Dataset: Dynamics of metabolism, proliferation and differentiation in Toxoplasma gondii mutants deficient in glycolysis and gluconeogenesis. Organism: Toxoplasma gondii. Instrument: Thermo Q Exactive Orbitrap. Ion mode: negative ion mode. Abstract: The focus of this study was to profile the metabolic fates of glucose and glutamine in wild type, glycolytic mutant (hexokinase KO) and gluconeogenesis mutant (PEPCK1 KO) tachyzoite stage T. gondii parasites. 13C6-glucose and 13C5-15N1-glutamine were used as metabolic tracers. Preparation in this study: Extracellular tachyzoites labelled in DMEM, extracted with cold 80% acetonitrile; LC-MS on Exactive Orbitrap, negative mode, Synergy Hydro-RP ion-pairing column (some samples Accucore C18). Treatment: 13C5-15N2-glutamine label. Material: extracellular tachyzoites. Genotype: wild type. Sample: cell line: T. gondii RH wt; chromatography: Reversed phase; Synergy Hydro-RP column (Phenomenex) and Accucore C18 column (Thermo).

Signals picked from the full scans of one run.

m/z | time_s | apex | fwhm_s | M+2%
344.050 | 114 | 1.3e5 | 5 | -
359.037 | 114 | 1.3e5 | 9 | -
308.792 | 114 | 1.1e5 | 3 | -
530.069 | 114 | 1.1e5 | 6 | -
387.938 | 114 | 1.1e5 | 3 | -
294.815 | 115 | 3.5e5 | 12 | -
269.974 | 115 | 1.5e5 | 3 | -
274.878 | 115 | 1.5e5 | 2 | -
110.898 | 115 | 1.3e5 | 3 | -
248.097 | 115 | 1.3e5 | 4 | -
588.028 | 115 | 1.0e5 | 2 | -
292.818 | 115 | 3.5e5 | 13 | -
286.091 | 115 | 1.7e5 | 9 | -
346.006 | 115 | 1.4e5 | 5 | -
227.140 | 115 | 1.3e5 | 5 | -
237.194 | 115 | 1.3e5 | 9 | -
357.947 | 115 | 1.1e5 | 7 | -
590.836 | 115 | 1.0e5 | 3 | -
364.041 | 115 | 1.7e5 | 13 | -
416.996 | 115 | 1.7e5 | 19 | -
446.672 | 115 | 1.1e5 | 3 | -
219.101 | 115 | 1.0e5 | 3 | -
333.939 | 115 | 9.2e4 | 4 | -
385.942 | 115 | 9.1e4 | 2 | -
245.114 | 115 | 1.4e5 | 3 | -
238.853 | 115 | 1.2e5 | 15 | -
244.897 | 115 | 1.1e5 | 11 | -
127.039 | 115 | 1.0e5 | 1 | -
584.845 | 115 | 9.7e4 | 5 | -
500.636 | 116 | 1.2e5 | 1 | -
293.953 | 116 | 1.0e5 | 2 | -
590.883 | 116 | 8.5e4 | 2 | -
271.984 | 116 | 8.1e4 | 3 | -
299.051 | 116 | 7.9e4 | 2 | -
216.919 | 116 | 2.2e5 | 27 | -
628.057 | 116 | 2.0e5 | 15 | -
186.038 | 116 | 1.4e5 | 27 | -
482.950 | 116 | 1.3e5 | 8 | -
646.797 | 116 | 1.2e5 | 2 | -
257.080 | 116 | 1.2e5 | 5 | -
